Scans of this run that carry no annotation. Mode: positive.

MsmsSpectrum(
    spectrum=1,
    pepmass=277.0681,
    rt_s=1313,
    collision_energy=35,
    peakList=[(67.9907,4.1),(93.9841,4.8),(94.9856,4.2),(102.0374,3.4),(102.0688,3.4),(104.8501,4.2),(106.0053,7.5),(112.9411,3.6),(112.9455,3.7),(124.8891,4.4),(132.8853,6.6),(140.1846,5.2),(155.1687,3.6),(159.9783,3.8),(185.7860,3.7),(185.8159,3.6),(208.1142,3.7),(208.1397,3.5),(231.1356,9.2),(235.1694,100.0),(263.0998,4.7),(273.8072,4.1)]
)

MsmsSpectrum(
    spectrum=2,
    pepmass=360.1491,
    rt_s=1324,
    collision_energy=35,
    peakList=[(109.9449,15.6),(111.9145,15.8),(149.1797,14.3),(149.1886,17.6),(176.0785,19.0),(192.9770,17.4),(240.2222,45.4),(289.0912,77.0),(289.1274,25.9),(300.3124,17.5),(307.1031,46.1),(315.7191,44.1),(324.8721,23.8),(343.1236,100.0),(350.0215,14.9),(350.1155,14.6)]
)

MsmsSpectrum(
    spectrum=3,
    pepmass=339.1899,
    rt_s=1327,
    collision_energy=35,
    peakList=[(94.8755,8.9),(131.8954,9.3),(136.0225,8.8),(136.0327,9.3),(160.1329,7.8),(160.1379,9.1),(203.7603,10.3),(207.0573,9.4),(207.0992,100.0),(207.1221,9.6),(207.1506,8.5),(207.1596,30.6),(208.9978,8.5),(209.0062,8.7),(224.1539,10.2),(268.7869,12.9),(268.8208,7.9),(268.8605,9.3),(276.2571,9.3),(276.3031,10.8),(293.0323,19.9),(293.0997,40.7),(307.0610,14.8)]
)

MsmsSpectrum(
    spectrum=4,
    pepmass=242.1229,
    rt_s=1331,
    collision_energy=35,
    peakList=[(73.9618,40.3),(73.9658,40.7),(74.0712,94.6),(80.0143,46.3),(80.0203,50.7),(89.1008,42.7),(99.0301,97.4),(99.1132,83.9),(112.8405,55.2),(116.9461,100.0),(122.8595,60.9),(163.9532,51.4),(163.9755,47.1),(200.7650,51.4),(214.1275,65.9),(218.7443,43.0),(222.8219,59.7),(222.8416,62.1),(229.0494,53.6),(229.0582,44.5),(229.0758,42.1),(230.1429,47.5)]
)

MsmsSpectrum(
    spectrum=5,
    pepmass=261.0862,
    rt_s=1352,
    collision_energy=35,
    peakList=[(85.9523,8.5),(102.0828,14.6),(102.0872,11.9),(102.0962,10.3),(109.1409,9.8),(109.1444,8.6),(137.0835,10.3),(171.0549,18.3),(196.0448,14.2),(218.8681,14.4),(218.9270,14.5),(219.9484,24.6),(224.9933,9.2),(225.0161,100.0),(243.0275,12.4),(243.0679,11.7),(243.1004,22.6),(244.2562,12.5)]
)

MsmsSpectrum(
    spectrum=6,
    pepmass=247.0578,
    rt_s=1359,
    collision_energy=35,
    peakList=[(59.9289,49.1),(63.9923,32.3),(71.0419,33.7),(72.0662,32.7),(72.8774,32.7),(72.9072,43.5),(72.9367,56.5),(75.0313,31.6),(75.0359,31.8),(75.0384,39.4),(82.9095,70.8),(104.8575,68.8),(127.0345,32.4),(127.0395,32.2),(128.9034,37.0),(128.9075,46.1),(165.9574,39.6),(200.9079,36.8),(205.0496,92.7),(205.8572,32.4),(225.1217,50.1),(229.0123,31.6),(229.0333,60.8),(229.0499,100.0),(231.9109,34.3),(243.0992,36.3),(243.1239,47.6),(243.1480,38.2)]
)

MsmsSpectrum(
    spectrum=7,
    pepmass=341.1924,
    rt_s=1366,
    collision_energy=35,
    peakList=[(101.1331,19.0),(102.0121,24.0),(163.9120,32.0),(163.9181,37.0),(167.9358,21.3),(167.9535,18.3),(186.0107,20.3),(199.9538,28.1),(237.0610,100.0),(238.1659,35.5),(302.0518,32.5),(334.8597,68.4)]
)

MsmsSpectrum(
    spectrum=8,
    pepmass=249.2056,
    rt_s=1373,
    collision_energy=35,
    peakList=[(55.0325,2.4),(71.0190,3.1),(74.9191,2.1),(79.8848,2.3),(79.8916,2.6),(87.9108,5.1),(89.0931,2.4),(92.8910,2.3),(92.8934,2.6),(92.8989,2.6),(108.9805,3.4),(110.8731,2.7),(110.9166,2.1),(111.9147,4.6),(122.8791,2.5),(122.8842,2.7),(128.9884,2.8),(136.1050,2.3),(149.8376,2.2),(170.1463,3.2),(170.1627,2.5),(173.1018,2.7),(173.1537,100.0),(175.1328,6.3),(175.1405,2.0),(202.9661,2.0),(202.9903,2.5)]
)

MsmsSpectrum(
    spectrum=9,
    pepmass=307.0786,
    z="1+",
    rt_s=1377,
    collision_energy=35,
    peakList=[(82.9059,52.3),(87.9559,58.4),(87.9665,44.0),(89.9205,100.0),(91.1006,57.8),(150.0030,53.7),(150.0139,42.4),(151.1491,57.6),(151.1665,43.4),(158.9584,50.0),(190.0706,63.6),(190.0836,50.8),(190.8477,45.6),(190.8581,43.8),(195.1321,44.8),(198.8715,46.9),(202.7679,99.6),(216.9438,55.0),(218.7786,69.1),(264.2435,54.9),(264.2649,43.8),(264.2854,52.2)]
)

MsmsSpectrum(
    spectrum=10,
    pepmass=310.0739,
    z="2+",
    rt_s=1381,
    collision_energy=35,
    peakList=[(91.7761,2.2),(131.0471,9.8),(139.5943,2.6),(180.0457,8.1),(181.0428,6.3),(187.1982,2.3),(234.0568,2.9),(245.0375,5.6),(245.0547,25.8),(272.0602,22.1),(278.0602,34.0),(300.5642,8.0),(301.0625,54.1),(359.0622,100.0),(385.0780,8.7),(409.2701,3.6),(413.0732,13.9),(441.9998,3.7),(443.0387,2.7),(471.0966,2.8),(488.1042,10.6),(489.1021,59.2),(543.1132,8.6)]
)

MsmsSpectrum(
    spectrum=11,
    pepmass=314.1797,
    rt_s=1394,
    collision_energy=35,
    peakList=[(85.0449,8.3),(88.8726,4.5),(88.8755,3.8),(105.9141,3.5),(117.1411,3.4),(117.1459,4.1),(152.8437,4.0),(152.8765,4.4),(152.8880,4.7),(207.1920,5.3),(211.0321,3.6),(211.0719,4.7),(221.0102,5.1),(237.8619,3.8),(240.2718,4.6),(269.0352,3.9),(269.1232,100.0)]
)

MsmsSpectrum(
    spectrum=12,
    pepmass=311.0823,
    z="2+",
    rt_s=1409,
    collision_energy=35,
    peakList=[(101.4118,3.5),(112.1580,3.7),(131.0470,5.9),(147.7254,3.0),(163.0193,20.3),(167.0731,3.1),(180.0457,9.4),(181.0426,100.0),(189.0887,6.5),(190.6084,2.5),(235.0529,22.7),(245.0547,16.4),(272.0598,11.4),(278.0602,17.9),(278.5616,4.0),(301.0623,24.6),(301.5620,6.6),(356.4586,6.4),(359.0623,62.7),(360.0663,8.5),(382.3657,2.6),(409.2687,4.4),(413.0724,9.4),(442.0080,8.3),(489.1024,45.5),(490.1037,8.3),(543.1135,4.8),(547.6902,3.2)]
)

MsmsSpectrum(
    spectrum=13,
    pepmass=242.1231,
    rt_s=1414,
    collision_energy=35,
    peakList=[(58.0897,47.4),(72.1044,69.5),(75.9981,44.6),(90.0946,45.1),(90.1024,100.0),(105.9689,48.7),(113.0162,44.6),(124.0388,59.0),(162.0385,52.5),(162.0514,59.1),(163.8730,69.5),(163.9071,82.5),(163.9133,73.2),(171.2205,51.1),(171.9158,49.4),(220.9953,75.4),(221.0038,54.5),(222.2549,65.5)]
)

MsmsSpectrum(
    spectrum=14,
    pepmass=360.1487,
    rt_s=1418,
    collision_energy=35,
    peakList=[(94.0081,23.5),(106.1372,23.9),(115.0716,23.5),(157.1404,35.8),(157.1623,28.4),(179.0831,67.1),(197.0941,100.0),(197.1135,37.0),(198.0054,24.3),(218.1390,26.7),(218.1998,23.5),(245.2506,25.7),(264.1711,23.0),(278.8811,24.1),(289.0905,70.1),(315.7242,39.2),(323.3084,28.2),(323.3188,24.5),(341.3600,59.1),(356.1886,37.0),(356.3077,29.8),(356.3643,33.1)]
)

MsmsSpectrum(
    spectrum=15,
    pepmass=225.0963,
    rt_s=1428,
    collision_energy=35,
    peakList=[(74.0336,5.2),(80.8937,5.2),(81.9824,4.5),(81.9858,5.1),(81.9957,4.6),(94.0765,4.4),(99.1122,4.5),(101.9059,4.6),(105.8633,7.5),(113.9666,9.4),(121.9010,4.6),(164.1489,4.3),(169.0555,5.7),(169.0785,6.3),(169.0995,4.5),(183.1341,5.6),(183.1504,4.8),(197.0199,14.4),(204.9253,5.3),(205.8333,10.8),(206.9396,6.1),(206.9891,4.9),(207.0324,100.0),(207.0657,8.8),(207.0784,10.9),(207.1375,4.6),(209.0299,12.8),(214.9385,4.8)]
)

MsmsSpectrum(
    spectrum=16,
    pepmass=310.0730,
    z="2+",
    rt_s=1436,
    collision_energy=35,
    peakList=[(78.2393,3.1),(101.4833,2.7),(131.0471,9.6),(176.7630,3.1),(180.0456,11.5),(181.0423,7.2),(245.0390,2.8),(245.0548,22.3),(253.8595,3.5),(272.0597,21.1),(277.5627,4.8),(278.0601,29.6),(288.2938,4.3),(300.5632,10.1),(301.0622,46.4),(358.0654,15.4),(359.0623,100.0),(365.5332,3.8),(385.0766,8.9),(409.2900,4.8),(413.0721,16.1),(475.4005,3.9),(488.1048,16.5),(489.1024,67.2),(497.0958,2.8),(534.7231,3.0),(543.1158,7.3),(600.7085,3.6)]
)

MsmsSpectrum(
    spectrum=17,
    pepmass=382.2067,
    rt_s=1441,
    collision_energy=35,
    peakList=[(103.8725,27.4),(103.9593,19.3),(103.9637,25.9),(103.9747,16.7),(117.0223,18.4),(122.9992,24.1),(171.8752,15.7),(211.1393,19.5),(236.0295,21.6),(252.0197,18.0),(252.0403,21.5),(252.0667,100.0),(253.0643,53.7),(345.2694,21.8),(366.8546,23.3),(377.1382,15.9)]
)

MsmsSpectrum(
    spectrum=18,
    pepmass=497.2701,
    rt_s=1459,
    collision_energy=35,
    peakList=[(174.0228,15.1),(174.0372,16.7),(196.0918,17.9),(196.1469,28.4),(273.0938,16.3),(273.1350,21.6),(313.1634,100.0),(317.2100,53.0),(347.1741,33.3),(347.2007,14.7),(351.7651,20.9),(363.0459,24.9),(381.0509,51.6),(442.0236,42.8),(479.2632,53.9),(481.0785,16.9),(494.8137,22.2)]
)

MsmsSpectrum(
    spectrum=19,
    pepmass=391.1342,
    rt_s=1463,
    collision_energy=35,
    peakList=[(149.0234,42.5),(149.0729,4.2),(151.0521,4.1),(167.0341,9.9),(193.0626,7.3),(211.0732,36.7),(229.0837,40.1),(261.1483,18.0),(279.1591,50.6),(315.7363,2.2),(329.1357,8.1),(331.1153,2.9),(372.1299,3.9),(373.1263,100.0)]
)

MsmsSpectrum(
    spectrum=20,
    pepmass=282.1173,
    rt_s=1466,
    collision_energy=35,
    peakList=[(83.9444,29.3),(84.0988,22.8),(87.9672,29.5),(91.8974,30.0),(94.0923,31.9),(97.0467,22.6),(103.0075,21.3),(132.8801,28.9),(132.8830,29.2),(132.9028,20.7),(137.9983,31.9),(146.0653,24.5),(183.8141,24.6),(184.8481,27.2),(186.9182,21.2),(186.9251,32.1),(186.9368,22.7),(193.8209,26.2),(193.8377,24.6),(199.9777,40.4),(201.1995,34.9),(201.2332,33.9),(221.0742,100.0),(228.1597,25.9),(232.1216,21.0),(244.8820,24.0),(244.9187,37.4),(256.7395,25.9)]
)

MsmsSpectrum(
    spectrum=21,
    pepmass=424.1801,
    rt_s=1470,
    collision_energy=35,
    peakList=[(109.0991,22.8),(114.8537,14.0),(116.1360,13.5),(121.0844,13.4),(147.9286,14.2),(147.9504,21.7),(147.9670,17.4),(150.9974,20.1),(164.9133,13.4),(218.2457,21.5),(218.2736,17.7),(237.0879,18.3),(291.0466,14.3),(291.0716,21.5),(291.1473,73.2),(303.0275,15.4),(306.0412,100.0),(308.7014,14.5),(308.7193,16.0),(361.7693,20.1),(383.4362,16.4),(398.7185,15.0),(398.8705,20.5),(399.7776,15.4),(409.2903,54.6),(411.2859,16.0)]
)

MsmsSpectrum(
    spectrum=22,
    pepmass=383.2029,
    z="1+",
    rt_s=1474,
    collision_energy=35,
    peakList=[(103.1387,27.2),(103.9259,34.1),(115.8509,43.2),(120.8782,28.1),(120.8800,26.9),(125.1663,48.4),(138.9891,37.9),(145.0229,35.4),(161.9906,28.8),(162.0103,32.3),(171.8270,32.9),(174.1049,31.7),(190.2243,54.1),(190.2329,30.4),(228.2297,41.7),(240.9831,34.1),(307.6802,42.4),(307.7010,33.0),(356.7382,59.2),(381.0482,100.0)]
)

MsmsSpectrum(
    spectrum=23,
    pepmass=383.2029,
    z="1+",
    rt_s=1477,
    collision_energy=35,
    peakList=[(122.1513,8.4),(122.1629,7.4),(127.8293,7.8),(133.0990,100.0),(157.8131,8.3),(173.0625,9.3),(183.8860,8.5),(183.9213,7.5),(201.7724,9.2),(201.8074,10.8),(251.0228,11.3),(251.0548,8.5),(252.7171,9.9),(252.7279,9.5),(301.8441,7.7),(313.3279,13.8),(376.6857,10.5),(381.0524,20.6)]
)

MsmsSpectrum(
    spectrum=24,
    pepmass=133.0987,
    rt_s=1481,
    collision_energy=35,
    peakList=[(87.0934,100.0),(133.0989,18.7)]
)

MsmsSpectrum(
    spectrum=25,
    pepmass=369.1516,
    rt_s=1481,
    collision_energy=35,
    peakList=[(104.9143,6.3),(112.0715,6.0),(112.0761,5.0),(112.0792,5.1),(133.0987,14.1),(146.8532,4.5),(164.1414,5.9),(164.1504,5.6),(171.0785,42.6),(176.0017,4.0),(176.0366,4.2),(176.0522,5.5),(181.0431,14.9),(189.0889,100.0),(213.8641,4.3),(221.1077,4.0),(244.0641,7.0),(278.7505,6.5),(316.9359,4.1),(316.9738,5.0),(320.2393,5.1),(320.3294,5.0)]
)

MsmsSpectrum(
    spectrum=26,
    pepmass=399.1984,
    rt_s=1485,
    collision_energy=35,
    peakList=[(97.8787,83.3),(112.8884,43.5),(112.8973,39.4),(118.1424,38.1),(118.1444,59.0),(118.1472,46.3),(122.9223,49.5),(133.0990,100.0),(139.0430,54.2),(168.1342,52.7),(207.7759,63.5),(232.7615,68.8),(301.0888,40.6),(301.2070,55.3),(317.0854,36.9),(362.1415,41.2),(362.2037,60.6),(362.2682,46.8),(373.1633,44.7),(381.2874,85.4)]
)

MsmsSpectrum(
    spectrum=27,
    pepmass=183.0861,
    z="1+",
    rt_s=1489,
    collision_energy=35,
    peakList=[(137.0727,14.4),(165.0545,100.0)]
)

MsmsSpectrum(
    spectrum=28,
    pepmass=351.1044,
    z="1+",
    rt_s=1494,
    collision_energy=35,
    peakList=[(93.9852,7.0),(96.1147,7.9),(99.0561,9.9),(130.8637,13.9),(130.8771,10.2),(136.9874,11.5),(180.7856,7.7),(180.8027,7.3),(180.8252,8.3),(312.2073,15.7),(318.7763,8.5),(318.8084,9.2),(318.8743,9.2),(318.9517,8.8),(319.0608,39.7),(333.0733,7.4),(333.1159,100.0),(340.7021,8.0),(340.8331,15.3)]
)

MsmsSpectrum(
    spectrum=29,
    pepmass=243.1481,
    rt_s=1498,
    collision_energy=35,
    peakList=[(85.0779,2.3),(129.1041,3.3),(145.0990,10.0),(159.0781,2.0),(169.0991,4.9),(197.0939,100.0),(215.1539,3.4),(243.1490,2.9)]
)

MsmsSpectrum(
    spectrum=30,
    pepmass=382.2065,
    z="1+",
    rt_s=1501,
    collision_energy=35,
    peakList=[(137.0349,44.8),(137.0487,39.3),(137.0547,44.3),(166.9630,40.5),(179.9849,54.5),(179.9890,62.1),(186.0227,46.0),(186.0306,42.1),(195.9389,43.7),(292.2679,47.5),(292.3511,45.4),(325.2013,51.7),(325.2264,37.8),(332.0889,41.6),(332.1617,52.1),(334.8566,100.0),(347.1718,45.3),(347.3219,51.9)]
)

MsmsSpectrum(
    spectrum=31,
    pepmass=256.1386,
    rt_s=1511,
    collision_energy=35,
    peakList=[(87.9182,79.2),(113.0099,62.1),(116.0735,62.0),(166.0727,67.6),(166.0986,100.0),(174.0938,64.1),(174.1048,54.9),(174.1116,69.4),(174.1705,53.5),(209.2611,85.9)]
)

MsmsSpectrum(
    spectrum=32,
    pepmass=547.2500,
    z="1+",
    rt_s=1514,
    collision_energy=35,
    peakList=[(144.0815,25.2),(183.0786,72.5),(222.2133,45.9),(222.2410,41.8),(255.1710,22.4),(255.1869,36.8),(271.2086,26.0),(275.8815,21.8),(280.9022,27.8),(355.1464,31.1),(355.2314,26.9),(356.3430,23.7),(381.7360,23.2),(392.3793,24.3),(394.6635,43.2),(395.7489,26.6),(395.9426,35.2),(409.2682,62.9),(409.3691,24.3),(442.0068,100.0),(480.1939,37.5),(480.2975,22.1),(480.4599,43.0),(536.4928,34.3),(536.6995,29.8),(536.7531,32.1),(536.8443,33.7),(536.9210,31.6)]
)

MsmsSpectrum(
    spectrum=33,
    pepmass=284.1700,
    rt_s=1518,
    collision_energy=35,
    peakList=[(70.8878,29.6),(71.0995,21.1),(110.1336,17.9),(110.1499,21.4),(139.9574,24.7),(139.9824,19.3),(149.0147,22.1),(149.0401,19.2),(150.8523,22.8),(150.8658,18.1),(166.9354,18.3),(166.9489,25.6),(187.2099,44.4),(188.9600,18.1),(198.9343,24.7),(223.7561,29.7),(231.0135,27.3),(231.0484,59.2),(240.2289,49.4),(247.2418,96.9),(248.9262,23.8),(249.0229,21.8),(249.0604,100.0),(249.0972,88.2),(276.7993,24.5)]
)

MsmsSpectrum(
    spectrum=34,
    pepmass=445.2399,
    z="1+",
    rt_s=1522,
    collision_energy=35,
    peakList=[(151.0966,57.8),(297.1378,2.0),(313.1497,100.0),(357.1705,56.0)]
)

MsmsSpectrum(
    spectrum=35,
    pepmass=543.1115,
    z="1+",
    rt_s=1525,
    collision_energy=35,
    peakList=[(233.0379,4.9),(309.0493,10.4),(336.0467,3.3),(337.0443,100.0),(412.0767,3.6),(413.0734,73.6),(525.1048,2.0)]
)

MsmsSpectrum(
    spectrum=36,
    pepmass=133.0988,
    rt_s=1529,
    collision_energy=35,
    peakList=[(87.0934,100.0),(133.0989,18.7)]
)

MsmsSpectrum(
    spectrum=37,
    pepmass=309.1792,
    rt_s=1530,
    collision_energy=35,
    peakList=[(77.9712,7.9),(81.0320,11.0),(82.8957,10.5),(88.1079,12.4),(91.0594,9.5),(107.9084,13.3),(108.8539,7.5),(118.9500,6.1),(118.9570,8.1),(137.1252,8.3),(152.8309,6.3),(152.8386,6.2),(152.8691,8.6),(171.0618,5.3),(171.1181,6.9),(177.0677,7.1),(177.0890,100.0),(211.2249,7.4),(231.2370,8.3),(235.0787,7.1),(266.9557,6.2),(274.8742,5.9),(274.9154,6.5),(291.0840,20.4),(291.1077,33.5),(291.1588,10.6)]
)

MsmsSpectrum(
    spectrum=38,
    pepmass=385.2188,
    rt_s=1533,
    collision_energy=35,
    peakList=[(133.0993,3.5),(144.9396,2.5),(147.0701,3.4),(205.0674,2.1),(205.0759,5.5),(219.0913,4.5),(223.0863,10.8),(229.0758,4.8),(247.0860,11.8),(265.0967,100.0),(315.7273,4.0),(349.1193,7.4),(367.1287,73.2)]
)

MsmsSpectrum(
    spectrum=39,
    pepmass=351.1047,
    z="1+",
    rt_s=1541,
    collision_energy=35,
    peakList=[(91.0784,61.7),(98.8563,57.3),(142.1877,58.6),(158.0543,100.0),(179.9930,56.6),(212.8258,66.0),(220.0816,62.2),(254.0471,62.4),(260.8746,56.0),(272.7264,50.2),(272.7873,57.4),(272.8977,53.9),(293.3482,52.7),(318.9407,75.6),(326.9286,47.8),(330.2662,52.7),(343.3391,73.4)]
)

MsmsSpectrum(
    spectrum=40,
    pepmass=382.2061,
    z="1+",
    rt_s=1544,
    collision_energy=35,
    peakList=[(97.9602,74.2),(100.0948,64.0),(112.0902,63.6),(112.8826,55.7),(121.9172,89.7),(124.1098,75.2),(124.1260,74.2),(135.0713,60.3),(161.1576,67.7),(164.8185,68.1),(164.8306,65.6),(226.9245,95.6),(226.9936,79.0),(246.1931,70.0),(246.2461,100.0),(256.9200,78.6),(259.7339,83.5),(259.7865,85.2),(259.8517,82.4),(259.8658,91.8)]
)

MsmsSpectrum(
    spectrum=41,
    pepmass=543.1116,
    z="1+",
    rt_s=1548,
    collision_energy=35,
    peakList=[(233.0381,5.1),(309.0495,11.5),(319.0208,3.7),(337.0445,100.0),(338.0477,6.5),(413.0737,64.0),(414.0766,3.9)]
)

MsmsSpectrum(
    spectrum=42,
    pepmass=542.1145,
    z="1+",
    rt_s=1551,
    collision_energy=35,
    peakList=[(148.9796,27.3),(149.0034,22.3),(166.9128,27.7),(226.0467,27.2),(226.0688,30.4),(249.8579,24.9),(257.8129,21.2),(257.8924,38.5),(290.8960,22.1),(291.0566,31.8),(335.9878,27.1),(336.0472,51.3),(381.0488,100.0),(409.2747,81.5),(411.0795,67.8),(412.0772,79.1),(502.2845,70.4),(525.7718,22.2),(526.1501,45.7),(526.4110,25.2)]
)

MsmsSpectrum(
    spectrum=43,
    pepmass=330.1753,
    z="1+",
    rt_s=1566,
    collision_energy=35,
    peakList=[(89.9551,14.5),(109.9670,19.1),(115.1136,14.9),(115.1187,15.0),(125.0305,17.7),(125.1439,24.7),(135.8495,15.0),(135.8574,18.3),(135.8924,15.3),(161.1040,19.1),(185.8691,17.6),(185.8993,20.0),(185.9124,14.9),(255.7337,22.0),(275.9778,17.0),(276.2324,14.8),(312.3242,49.7),(313.0820,14.5),(313.1498,100.0)]
)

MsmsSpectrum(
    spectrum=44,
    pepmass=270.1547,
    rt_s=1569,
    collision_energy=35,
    peakList=[(62.0150,30.1),(62.0189,40.9),(62.8957,45.3),(107.9729,54.3),(153.0180,100.0),(162.0934,64.5),(168.9079,33.4),(176.9560,48.8),(176.9891,35.5),(198.1583,51.8),(206.8597,70.7),(212.8536,47.3),(239.0668,39.1),(243.7357,45.4),(243.7643,35.7)]
)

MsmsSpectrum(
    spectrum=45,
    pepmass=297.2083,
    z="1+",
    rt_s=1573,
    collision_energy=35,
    peakList=[(207.1148,13.8),(221.1303,51.9),(239.1540,26.0),(279.1852,100.0),(297.2086,55.7)]
)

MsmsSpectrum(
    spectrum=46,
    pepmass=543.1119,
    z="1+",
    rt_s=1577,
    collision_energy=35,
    peakList=[(233.0379,6.5),(309.0493,14.9),(337.0441,100.0),(338.0474,4.2),(413.0732,72.7),(414.0760,2.9),(525.1035,2.3)]
)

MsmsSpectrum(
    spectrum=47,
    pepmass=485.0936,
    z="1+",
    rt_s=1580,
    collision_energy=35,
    peakList=[(337.0312,3.7),(354.0576,4.3),(355.0544,100.0)]
)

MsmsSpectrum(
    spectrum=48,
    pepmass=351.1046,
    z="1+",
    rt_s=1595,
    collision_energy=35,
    peakList=[(106.9500,38.2),(106.9533,37.1),(117.8434,91.3),(121.8977,44.9),(165.8583,40.6),(209.8922,73.7),(221.0928,55.7),(246.8578,43.9),(246.8684,47.9),(299.0226,66.3),(334.8382,100.0)]
)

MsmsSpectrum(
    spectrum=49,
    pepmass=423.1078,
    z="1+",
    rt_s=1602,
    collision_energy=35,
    peakList=[(105.1245,2.2),(110.0165,2.0),(118.0017,2.7),(130.0829,2.1),(171.0113,4.2),(261.0562,100.0),(308.0444,3.4),(366.2773,2.5),(381.0412,4.8)]
)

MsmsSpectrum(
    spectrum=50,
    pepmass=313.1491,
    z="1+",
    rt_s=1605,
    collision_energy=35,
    peakList=[(84.9388,37.9),(93.0628,31.9),(93.0657,30.4),(100.9583,38.6),(101.9237,40.4),(101.9269,30.9),(110.9508,40.1),(111.9380,39.6),(111.9403,36.6),(115.8688,41.2),(138.9447,49.7),(169.8185,36.1),(169.8257,32.2),(169.8410,32.9),(179.8766,29.1),(262.9335,30.1),(262.9675,53.0),(264.9150,34.9),(264.9882,33.4),(272.0440,37.4),(275.9578,46.2),(276.0211,42.8),(286.2970,31.8),(289.2970,31.5),(295.1268,100.0)]
)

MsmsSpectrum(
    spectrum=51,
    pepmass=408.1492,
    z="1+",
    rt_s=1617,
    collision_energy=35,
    peakList=[(100.0274,10.8),(100.0303,9.9),(147.8586,12.7),(151.0110,14.6),(153.1630,11.6),(153.1690,11.3),(153.1743,15.4),(164.8602,11.1),(164.8649,13.1),(167.2162,12.9),(182.2167,10.1),(182.8988,27.6),(207.2367,11.3),(211.0604,100.0),(217.8933,10.4),(218.7750,18.6),(244.2023,10.9),(250.1878,9.9),(250.2573,20.5),(250.2688,13.2),(277.1881,14.2),(355.3393,23.1),(361.0346,18.0),(362.2536,10.7),(362.2842,12.0),(381.0361,43.1)]
)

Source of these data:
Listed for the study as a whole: Petroselinum crispum, blank sample
MS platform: LTQ-FT (Thermo Fisher Scientific)
This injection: cultivar: Paramount; tissue: shoot; organism: Petroselinum crispum; treatment: greenhouse grown, 15N labeled
Study: LC-MS analysis of parsley
Repository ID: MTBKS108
